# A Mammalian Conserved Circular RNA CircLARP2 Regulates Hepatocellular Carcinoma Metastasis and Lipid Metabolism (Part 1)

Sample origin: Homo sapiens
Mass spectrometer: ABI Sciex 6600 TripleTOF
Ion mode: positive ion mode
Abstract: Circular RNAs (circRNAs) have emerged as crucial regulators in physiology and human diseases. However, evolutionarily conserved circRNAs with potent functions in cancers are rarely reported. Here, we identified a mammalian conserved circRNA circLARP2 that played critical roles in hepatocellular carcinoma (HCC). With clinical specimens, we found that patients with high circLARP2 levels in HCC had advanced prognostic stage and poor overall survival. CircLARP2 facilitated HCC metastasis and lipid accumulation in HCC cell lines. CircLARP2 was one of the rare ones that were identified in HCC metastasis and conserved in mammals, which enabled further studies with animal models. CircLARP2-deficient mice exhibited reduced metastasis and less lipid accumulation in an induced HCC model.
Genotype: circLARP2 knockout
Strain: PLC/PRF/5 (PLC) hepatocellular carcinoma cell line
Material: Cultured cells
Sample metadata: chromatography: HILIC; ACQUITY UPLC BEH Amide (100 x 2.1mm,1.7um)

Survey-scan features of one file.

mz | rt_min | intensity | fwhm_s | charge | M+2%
505.048 | 4.43 | 3.7e3 | 3 | - | -
699.185 | 4.43 | 3.5e3 | 3 | - | -
69.070 | 4.44 | 1.4e4 | 6 | 1 | -
393.022 | 4.44 | 1.1e4 | 5 | - | -
339.098 | 4.44 | 4.4e3 | 7 | - | -
299.137 | 4.44 | 3.5e3 | 7 | - | -
395.020 | 4.44 | 3.2e3 | 4 | - | -
272.277 | 4.44 | 3.1e3 | 5 | - | -
442.171 | 4.44 | 2.7e3 | 4 | - | -
389.248 | 4.44 | 2.3e3 | 7 | - | -
394.019 | 4.44 | 2.2e3 | 3 | - | -
223.971 | 4.46 | 1.5e4 | 6 | 1 | -
140.068 | 4.46 | 1.3e4 | 5 | 1 | -
192.039 | 4.46 | 7.4e3 | 11 | 1 | -
301.141 | 4.46 | 6.5e3 | 9 | 1 | -
188.068 | 4.46 | 6.0e3 | 5 | - | -
235.163 | 4.46 | 3.9e3 | 4 | - | -
408.979 | 4.46 | 3.7e3 | 3 | - | -
103.055 | 4.46 | 2.4e3 | 6 | - | -
117.725 | 4.46 | 2.3e3 | 4 | - | -
240.108 | 4.47 | 1.3e4 | 6 | 1 | -
188.071 | 4.47 | 5.6e3 | 16 | - | -
216.041 | 4.47 | 3.4e3 | 5 | - | -
234.036 | 4.47 | 2.6e3 | 10 | - | -
481.039 | 4.48 | 5.6e3 | 5 | 1 | 23
247.055 | 4.49 | 2.6e3 | 6 | - | -
197.020 | 4.50 | 1.7e4 | 5 | - | -
280.056 | 4.50 | 1.0e4 | 7 | - | -
335.215 | 4.50 | 9.8e3 | 5 | 1 | -
222.097 | 4.50 | 9.0e3 | 7 | 1 | -
301.145 | 4.50 | 6.4e3 | 7 | - | -
85.028 | 4.50 | 5.7e3 | 5 | - | -
178.086 | 4.50 | 4.6e3 | 7 | - | -
373.172 | 4.50 | 3.7e3 | 3 | - | -
553.094 | 4.50 | 3.2e3 | 5 | - | -
262.089 | 4.50 | 3.2e3 | 8 | - | -
186.075 | 4.52 | 1.8e4 | 7 | 1 | -
435.264 | 4.52 | 1.3e4 | 3 | - | -
166.085 | 4.52 | 1.2e4 | 12 | - | -
168.064 | 4.52 | 8.5e3 | 9 | 1 | -
184.096 | 4.52 | 7.1e3 | 5 | - | -
230.068 | 4.52 | 6.0e3 | 11 | 1 | -
144.099 | 4.52 | 5.3e3 | 5 | - | -
181.045 | 4.52 | 5.1e3 | 5 | - | -
121.083 | 4.52 | 2.4e3 | 11 | - | -
90.053 | 4.52 | 2.4e3 | 7 | - | -
203.049 | 4.52 | 2.4e3 | 12 | - | -
276.963 | 4.52 | 2.3e3 | 7 | - | -
264.082 | 4.52 | 2.2e3 | 3 | - | -
217.466 | 4.53 | 9.7e3 | 5 | 1 | -
473.223 | 4.53 | 6.8e3 | 3 | - | -
435.033 | 4.53 | 4.0e3 | 7 | - | -
124.025 | 4.53 | 2.9e3 | 2 | - | -
126.054 | 4.53 | 2.5e3 | 9 | - | -
201.049 | 4.53 | 2.3e3 | 4 | - | -
261.054 | 4.54 | 1.2e4 | 11 | - | -
398.081 | 4.54 | 5.0e3 | 5 | - | -
144.103 | 4.54 | 3.8e3 | 8 | - | -
130.086 | 4.54 | 2.3e3 | 6 | - | -
262.051 | 4.55 | 1.1e4 | 11 | 1 | -
237.989 | 4.55 | 7.2e3 | 5 | - | -
144.065 | 4.55 | 6.9e3 | 10 | - | -
354.198 | 4.55 | 6.3e3 | 3 | - | -
286.105 | 4.55 | 4.2e3 | 11 | - | -
222.196 | 4.55 | 3.6e3 | 5 | 1 | -
139.096 | 4.55 | 2.1e3 | 5 | - | -
237.178 | 4.56 | 3.0e3 | 5 | - | -
233.173 | 4.56 | 2.8e3 | 24 | - | -
568.287 | 4.57 | 7.0e3 | 4 | 1 | 18
245.080 | 4.57 | 2.8e3 | 11 | 1 | -
344.064 | 4.57 | 2.3e3 | 4 | - | -
309.136 | 4.57 | 2.2e3 | 7 | - | -
397.077 | 4.58 | 8.1e3 | 10 | - | -
102.054 | 4.58 | 5.5e3 | 11 | - | -
319.100 | 4.58 | 4.0e3 | 8 | - | -
72.081 | 4.58 | 2.2e3 | 14 | - | -
225.968 | 4.59 | 1.2e4 | 8 | - | -
87.027 | 4.59 | 3.1e3 | 8 | - | -
227.967 | 4.59 | 2.8e3 | 8 | - | -
105.055 | 4.59 | 2.6e3 | 8 | - | -
254.149 | 4.60 | 1.5e4 | 12 | 1 | -
248.024 | 4.60 | 3.6e3 | 10 | - | -
229.151 | 4.60 | 3.1e3 | 4 | - | -
209.996 | 4.61 | 7.3e3 | 8 | 1 | 16
337.054 | 4.61 | 7.1e3 | 8 | 1 | -
188.005 | 4.61 | 4.3e3 | 10 | - | -
87.025 | 4.61 | 3.9e3 | 9 | - | -
359.034 | 4.61 | 2.9e3 | 5 | - | -
221.094 | 4.61 | 2.8e3 | 10 | - | -
375.010 | 4.61 | 2.7e3 | 6 | 1 | -
246.132 | 4.62 | 8.8e3 | 5 | - | -
136.651 | 4.62 | 5.2e3 | 11 | - | -
273.132 | 4.62 | 5.1e3 | 6 | - | -
520.506 | 4.62 | 3.5e3 | 5 | - | -
229.030 | 4.62 | 2.5e3 | 6 | - | -
119.062 | 4.62 | 2.2e3 | 6 | - | -
233.113 | 4.62 | 2.1e3 | 6 | - | -
94.065 | 4.64 | 1.7e4 | 11 | - | -
194.021 | 4.64 | 4.7e3 | 8 | - | -
188.176 | 4.64 | 4.7e3 | 13 | - | -
135.026 | 4.64 | 4.5e3 | 10 | - | -
92.050 | 4.64 | 3.4e3 | 9 | - | -
321.076 | 4.64 | 2.3e3 | 7 | - | -
274.117 | 4.64 | 2.2e3 | 6 | - | -
102.091 | 4.65 | 1.2e4 | 12 | - | -
118.084 | 4.65 | 1.2e4 | 4 | - | -
61.010 | 4.65 | 2.1e3 | 9 | - | -
124.024 | 4.66 | 2.8e3 | 12 | - | -
140.003 | 4.66 | 2.7e3 | 7 | - | -
139.075 | 4.67 | 4.4e3 | 9 | - | -
371.055 | 4.67 | 2.4e3 | 6 | - | -
98.975 | 4.68 | 7.5e3 | 17 | - | -
175.119 | 4.68 | 4.3e3 | 9 | - | -
344.986 | 4.68 | 2.4e3 | 9 | - | -
366.968 | 4.69 | 2.4e3 | 5 | - | -
212.113 | 4.69 | 2.2e3 | 4 | - | -
146.055 | 4.69 | 2.1e3 | 5 | - | -
166.047 | 4.70 | 7.4e3 | 4 | 1 | -
144.101 | 4.70 | 7.2e3 | 5 | 1 | -
307.033 | 4.70 | 6.3e3 | 8 | 1 | -
161.127 | 4.70 | 5.9e3 | 6 | - | -
383.070 | 4.70 | 4.5e3 | 5 | - | -
389.089 | 4.70 | 4.3e3 | 4 | 1 | -
324.056 | 4.70 | 3.1e3 | 5 | - | -
149.023 | 4.70 | 2.9e3 | 16 | - | -
282.027 | 4.70 | 2.4e3 | 5 | - | -
338.337 | 4.70 | 2.1e3 | 9 | - | -
206.039 | 4.71 | 1.5e4 | 5 | 1 | -
184.057 | 4.71 | 1.1e4 | 5 | - | -
361.088 | 4.71 | 8.1e3 | 4 | - | -
200.026 | 4.71 | 6.0e3 | 4 | - | -
198.087 | 4.71 | 5.6e3 | 5 | - | -
175.117 | 4.71 | 5.4e3 | 13 | - | -
399.047 | 4.71 | 2.7e3 | 5 | - | -
85.909 | 4.71 | 2.7e3 | 19 | - | -
566.117 | 4.71 | 2.5e3 | 3 | - | -
399.143 | 4.71 | 2.2e3 | 5 | - | -
282.118 | 4.72 | 1.7e4 | 3 | 1 | -
405.064 | 4.72 | 6.7e3 | 5 | - | -
140.000 | 4.72 | 2.6e3 | 16 | - | -
353.111 | 4.73 | 4.1e3 | 4 | - | -
620.060 | 4.74 | 8.6e3 | 3 | - | -
421.035 | 4.74 | 8.3e3 | 5 | 1 | 20
424.991 | 4.76 | 1.1e4 | 3 | - | -
417.964 | 4.76 | 1.1e4 | 3 | - | -
536.982 | 4.76 | 9.8e3 | 2 | - | -
439.007 | 4.76 | 8.0e3 | 3 | - | -
519.012 | 4.76 | 5.5e3 | 3 | - | -
505.008 | 4.76 | 5.1e3 | 2 | - | -
407.034 | 4.76 | 4.4e3 | 3 | - | -
156.042 | 4.76 | 4.2e3 | 4 | - | -
319.989 | 4.76 | 4.0e3 | 3 | - | -
632.964 | 4.76 | 3.9e3 | 3 | - | -
241.995 | 4.76 | 3.3e3 | 5 | - | -
175.026 | 4.76 | 3.2e3 | 3 | - | -
493.950 | 4.76 | 2.5e3 | 3 | - | -
323.945 | 4.77 | 1.4e4 | 5 | 1 | 29
208.012 | 4.77 | 1.2e4 | 4 | - | -
305.990 | 4.77 | 5.8e3 | 4 | - | -
711.895 | 4.77 | 3.5e3 | 3 | 1 | 48
94.928 | 4.77 | 3.4e3 | 5 | - | -
294.927 | 4.77 | 3.3e3 | 5 | - | -
816.900 | 4.77 | 2.9e3 | 2 | - | -
264.924 | 4.77 | 2.5e3 | 5 | - | -
278.949 | 4.77 | 2.2e3 | 7 | - | -
571.847 | 4.77 | 2.1e3 | 3 | - | -
421.922 | 4.78 | 1.3e4 | 6 | 1 | 37
531.916 | 4.78 | 1.1e4 | 5 | 1 | 42
392.906 | 4.78 | 1.1e4 | 5 | - | -
192.907 | 4.78 | 1.1e4 | 6 | - | -
617.874 | 4.78 | 7.5e3 | 6 | - | -
403.966 | 4.78 | 7.1e3 | 4 | - | -
697.893 | 4.78 | 3.9e3 | 5 | - | -
699.891 | 4.78 | 3.5e3 | 4 | - | -
633.891 | 4.78 | 3.4e3 | 4 | - | -
519.899 | 4.78 | 3.3e3 | 6 | - | -
504.803 | 4.78 | 3.1e3 | 6 | - | -
599.915 | 4.78 | 3.0e3 | 5 | - | -
362.902 | 4.78 | 2.9e3 | 7 | - | -
194.904 | 4.78 | 2.6e3 | 14 | - | -
490.880 | 4.78 | 2.2e3 | 5 | - | -
748.758 | 4.78 | 2.1e3 | 3 | - | -
568.779 | 4.79 | 1.3e4 | 7 | 1 | 48
715.849 | 4.79 | 7.3e3 | 5 | 1 | 70
318.918 | 4.79 | 5.6e3 | 12 | - | -
486.832 | 4.79 | 5.1e3 | 13 | - | -
731.867 | 4.79 | 4.4e3 | 3 | - | -
308.849 | 4.79 | 3.8e3 | 7 | - | -
394.903 | 4.79 | 3.5e3 | 4 | - | -
825.841 | 4.79 | 3.1e3 | 4 | - | -
488.831 | 4.79 | 2.7e3 | 13 | - | -
506.799 | 4.79 | 2.6e3 | 6 | - | -
588.856 | 4.79 | 2.3e3 | 5 | - | -
290.882 | 4.80 | 1.3e4 | 7 | 1 | -
372.828 | 4.80 | 1.3e4 | 13 | 1 | 40
221.042 | 4.80 | 1.1e4 | 9 | - | -
470.803 | 4.80 | 1.1e4 | 13 | - | -
584.810 | 4.80 | 5.7e3 | 13 | - | -
619.875 | 4.80 | 3.7e3 | 5 | - | -
586.812 | 4.80 | 3.0e3 | 6 | - | -
866.705 | 4.80 | 2.9e3 | 11 | - | -
827.841 | 4.80 | 2.5e3 | 4 | - | -
513.877 | 4.80 | 2.2e3 | 7 | - | -
764.732 | 4.81 | 1.4e4 | 11 | - | -
414.894 | 4.81 | 1.2e4 | 7 | 1 | 35
960.687 | 4.81 | 9.5e3 | 5 | 1 | -
766.732 | 4.81 | 9.0e3 | 6 | 1 | 42
1058.659 | 4.81 | 7.0e3 | 6 | 1 | 68
1158.636 | 4.81 | 6.7e3 | 5 | 1 | 42
472.800 | 4.81 | 5.7e3 | 7 | - | -
604.773 | 4.81 | 5.1e3 | 5 | - | -
602.777 | 4.81 | 4.8e3 | 7 | - | -
806.801 | 4.81 | 4.6e3 | 13 | - | -
1156.637 | 4.81 | 4.0e3 | 10 | 1 | -
656.830 | 4.81 | 3.7e3 | 7 | - | -
670.749 | 4.81 | 3.5e3 | 7 | - | -
558.854 | 4.81 | 3.0e3 | 5 | - | -
1062.660 | 4.81 | 3.0e3 | 11 | - | -
612.805 | 4.81 | 3.0e3 | 9 | - | -
376.927 | 4.81 | 2.7e3 | 6 | - | -
808.799 | 4.81 | 2.3e3 | 13 | - | -
963.683 | 4.81 | 2.1e3 | 11 | - | -
702.752 | 4.81 | 2.1e3 | 5 | - | -
862.710 | 4.82 | 1.2e4 | 7 | 1 | 66
1116.706 | 4.82 | 8.5e3 | 9 | 1 | 95
1120.699 | 4.82 | 5.1e3 | 7 | - | -
337.892 | 4.82 | 3.3e3 | 10 | - | -
906.777 | 4.82 | 3.1e3 | 4 | - | -
964.688 | 4.82 | 2.8e3 | 5 | - | -
514.829 | 4.82 | 2.6e3 | 11 | - | -
710.828 | 4.82 | 2.5e3 | 7 | - | -
614.799 | 4.82 | 2.3e3 | 4 | - | -
234.192 | 4.83 | 8.9e3 | 11 | - | -
431.871 | 4.85 | 1.8e4 | 10 | - | -
1018.732 | 4.85 | 1.7e4 | 9 | 1 | 99
728.795 | 4.86 | 1.2e4 | 9 | - | -
826.772 | 4.86 | 1.0e4 | 9 | 1 | 35
1022.723 | 4.86 | 6.8e3 | 9 | - | -
1021.729 | 4.86 | 4.7e3 | 11 | - | -
256.982 | 4.86 | 4.3e3 | 7 | - | -
624.873 | 4.86 | 3.5e3 | 10 | - | -
338.886 | 4.86 | 2.4e3 | 9 | - | -
434.864 | 4.87 | 1.5e4 | 6 | - | -
642.961 | 4.87 | 1.4e4 | 7 | 1 | 52
785.834 | 4.87 | 1.3e4 | 7 | 1 | 67
351.029 | 4.87 | 5.4e3 | 5 | - | -
136.521 | 4.87 | 5.3e3 | 11 | - | -
983.779 | 4.87 | 5.2e3 | 5 | 1 | -
331.863 | 4.87 | 5.1e3 | 11 | - | -
1075.790 | 4.87 | 4.6e3 | 7 | 1 | 97
784.848 | 4.87 | 4.1e3 | 7 | - | -
887.797 | 4.87 | 3.8e3 | 7 | - | -
845.846 | 4.87 | 3.6e3 | 5 | - | -
1179.729 | 4.87 | 3.2e3 | 6 | 1 | 59
1017.748 | 4.87 | 3.0e3 | 9 | - | -
844.882 | 4.87 | 2.7e3 | 6 | - | -
765.730 | 4.87 | 2.6e3 | 4 | - | -
1173.761 | 4.87 | 2.6e3 | 8 | 1 | 96
490.997 | 4.87 | 2.5e3 | 7 | - | -
257.197 | 4.87 | 2.3e3 | 7 | - | -
297.945 | 4.88 | 1.5e4 | 9 | - | -
349.031 | 4.88 | 1.4e4 | 7 | - | -
646.934 | 4.88 | 1.3e4 | 9 | - | -
434.868 | 4.88 | 1.1e4 | 5 | - | -
511.001 | 4.88 | 9.9e3 | 8 | - | -
883.819 | 4.88 | 9.3e3 | 7 | - | -
413.025 | 4.88 | 7.0e3 | 7 | - | -
648.931 | 4.88 | 5.5e3 | 8 | - | -
456.947 | 4.88 | 3.7e3 | 8 | - | -
477.021 | 4.88 | 3.5e3 | 3 | - | -
512.994 | 4.88 | 3.4e3 | 3 | - | -
575.004 | 4.88 | 3.0e3 | 4 | - | -
847.846 | 4.88 | 2.3e3 | 7 | - | -
197.992 | 4.88 | 2.2e3 | 6 | - | -
747.873 | 4.89 | 1.9e4 | 7 | 1 | 60
879.830 | 4.89 | 1.4e4 | 7 | 1 | 58
725.802 | 4.89 | 1.3e4 | 9 | - | -
551.918 | 4.89 | 1.3e4 | 7 | - | -
977.811 | 4.89 | 1.1e4 | 6 | 1 | -
649.896 | 4.89 | 9.9e3 | 7 | - | -
924.747 | 4.89 | 9.3e3 | 10 | 1 | 30
883.806 | 4.89 | 8.8e3 | 7 | 1 | 69
544.983 | 4.89 | 8.2e3 | 6 | 1 | 31
119.049 | 4.89 | 7.3e3 | 9 | - | -
357.964 | 4.89 | 7.1e3 | 4 | - | -
804.933 | 4.89 | 5.8e3 | 6 | 1 | 65
729.801 | 4.89 | 5.6e3 | 7 | - | -
746.910 | 4.89 | 4.7e3 | 5 | - | -
651.899 | 4.89 | 4.6e3 | 7 | - | -
147.045 | 4.89 | 4.1e3 | 5 | - | -
1058.669 | 4.89 | 4.1e3 | 7 | - | -
1079.782 | 4.89 | 4.1e3 | 4 | - | -
527.201 | 4.89 | 3.9e3 | 13 | - | -
842.888 | 4.89 | 3.7e3 | 6 | - | -
236.183 | 4.89 | 3.6e3 | 9 | - | -
457.942 | 4.89 | 3.6e3 | 6 | - | -
730.791 | 4.89 | 3.5e3 | 8 | - | -
1081.759 | 4.89 | 3.4e3 | 7 | 1 | 55
1023.727 | 4.89 | 3.3e3 | 10 | 1 | -
789.822 | 4.89 | 2.9e3 | 7 | - | -
1121.700 | 4.89 | 2.5e3 | 9 | - | -
554.921 | 4.89 | 2.3e3 | 7 | - | -
904.771 | 4.89 | 2.3e3 | 9 | - | -
943.823 | 4.89 | 2.2e3 | 7 | 1 | 67
740.937 | 4.90 | 1.9e4 | 7 | 1 | 60
447.006 | 4.90 | 1.7e4 | 7 | 1 | 37
72.080 | 4.90 | 1.5e4 | 11 | - | -
783.855 | 4.90 | 1.2e4 | 7 | 1 | -
727.802 | 4.90 | 8.7e3 | 9 | - | -
981.783 | 4.90 | 5.9e3 | 7 | 1 | -
183.084 | 4.90 | 4.5e3 | 8 | - | -
706.954 | 4.90 | 4.5e3 | 7 | - | -
838.909 | 4.90 | 3.5e3 | 7 | - | -
653.896 | 4.90 | 3.2e3 | 7 | - | -
415.025 | 4.90 | 2.6e3 | 4 | - | -
280.867 | 4.90 | 2.6e3 | 9 | - | -
338.891 | 4.90 | 2.6e3 | 11 | - | -
455.942 | 4.91 | 1.9e4 | 8 | - | -
650.905 | 4.91 | 7.0e3 | 9 | - | -
260.994 | 4.91 | 5.2e3 | 9 | - | -
608.980 | 4.91 | 3.9e3 | 7 | - | -
691.814 | 4.92 | 1.3e4 | 9 | 1 | 49
454.945 | 4.92 | 1.0e4 | 9 | - | -
397.882 | 4.92 | 7.8e3 | 9 | - | -
356.968 | 4.92 | 6.1e3 | 7 | - | -
553.922 | 4.92 | 5.3e3 | 6 | - | -
279.109 | 4.92 | 5.1e3 | 6 | - | -
552.924 | 4.92 | 3.4e3 | 8 | - | -
548.962 | 4.92 | 3.3e3 | 4 | - | -
298.952 | 4.92 | 3.1e3 | 6 | - | -
695.811 | 4.92 | 2.9e3 | 5 | - | -
846.855 | 4.92 | 2.7e3 | 8 | - | -
745.915 | 4.92 | 2.5e3 | 7 | - | -
347.940 | 4.92 | 2.2e3 | 4 | - | -
261.988 | 4.92 | 2.1e3 | 8 | - | -
123.043 | 4.93 | 9.5e3 | 10 | - | -
203.930 | 4.93 | 5.6e3 | 6 | - | -
595.831 | 4.93 | 4.6e3 | 5 | - | -
723.811 | 4.93 | 3.2e3 | 4 | - | -
429.886 | 4.93 | 3.0e3 | 5 | - | -
821.789 | 4.93 | 2.9e3 | 11 | - | -
91.054 | 4.93 | 2.6e3 | 7 | - | -
484.878 | 4.93 | 2.4e3 | 4 | - | -
667.754 | 4.93 | 2.3e3 | 5 | - | -
391.071 | 4.95 | 1.2e4 | 5 | - | -
593.840 | 4.95 | 9.2e3 | 8 | - | -
118.086 | 4.95 | 7.9e3 | 7 | - | -
731.958 | 4.95 | 7.4e3 | 4 | - | -
301.907 | 4.95 | 5.3e3 | 8 | - | -
466.982 | 4.95 | 5.3e3 | 4 | - | -
538.005 | 4.95 | 4.2e3 | 3 | - | -
399.884 | 4.95 | 3.9e3 | 7 | - | -
593.068 | 4.95 | 3.3e3 | 5 | - | -
84.910 | 4.95 | 2.6e3 | 8 | - | -
420.960 | 4.95 | 2.4e3 | 5 | - | -
789.021 | 4.95 | 2.4e3 | 3 | - | -
353.115 | 4.96 | 1.8e4 | 5 | - | -
633.983 | 4.96 | 1.7e4 | 4 | 1 | 30
536.010 | 4.96 | 1.3e4 | 5 | - | -
397.112 | 4.96 | 1.2e4 | 5 | 1 | -
495.861 | 4.96 | 6.4e3 | 8 | - | -
497.856 | 4.96 | 4.7e3 | 8 | - | -
691.043 | 4.96 | 4.5e3 | 5 | - | -
439.038 | 4.96 | 4.0e3 | 5 | - | -
292.882 | 4.96 | 3.1e3 | 4 | - | -
671.876 | 4.96 | 2.8e3 | 3 | - | -
268.141 | 4.96 | 2.5e3 | 6 | - | -
405.048 | 4.96 | 2.3e3 | 3 | - | -
219.024 | 4.96 | 2.3e3 | 5 | - | -
385.035 | 4.96 | 2.2e3 | 4 | - | -
445.192 | 4.97 | 1.8e4 | 4 | 1 | -
256.980 | 4.97 | 1.2e4 | 8 | - | -
166.949 | 4.97 | 8.9e3 | 5 | - | -
543.169 | 4.97 | 7.0e3 | 3 | - | -
440.029 | 4.97 | 5.8e3 | 5 | - | -
126.023 | 4.97 | 5.7e3 | 6 | - | -
288.925 | 4.97 | 5.5e3 | 6 | - | -
85.028 | 4.97 | 3.2e3 | 5 | - | -
710.820 | 4.97 | 3.1e3 | 6 | - | -
386.902 | 4.97 | 2.9e3 | 5 | - | -
148.939 | 4.97 | 2.6e3 | 5 | - | -
748.760 | 4.97 | 2.2e3 | 4 | - | -
514.869 | 4.98 | 1.4e4 | 3 | - | -
289.959 | 4.98 | 1.1e4 | 4 | - | -
667.903 | 4.98 | 8.9e3 | 4 | - | -
182.059 | 4.98 | 7.6e3 | 5 | - | -
471.951 | 4.98 | 6.2e3 | 3 | - | -
708.824 | 4.98 | 5.4e3 | 13 | - | -
669.901 | 4.98 | 3.8e3 | 4 | - | -
571.924 | 4.98 | 3.3e3 | 3 | - | -
309.128 | 4.98 | 3.0e3 | 4 | - | -
241.332 | 4.98 | 2.6e3 | 4 | - | -
196.960 | 4.98 | 2.5e3 | 5 | - | -
575.903 | 4.98 | 2.3e3 | 5 | - | -
498.897 | 4.99 | 9.7e3 | 3 | - | -
275.999 | 4.99 | 8.9e3 | 3 | - | -
569.927 | 4.99 | 8.6e3 | 4 | - | -
145.050 | 4.99 | 7.8e3 | 6 | - | -
520.031 | 4.99 | 6.3e3 | 3 | - | -
422.055 | 4.99 | 6.2e3 | 3 | - | -
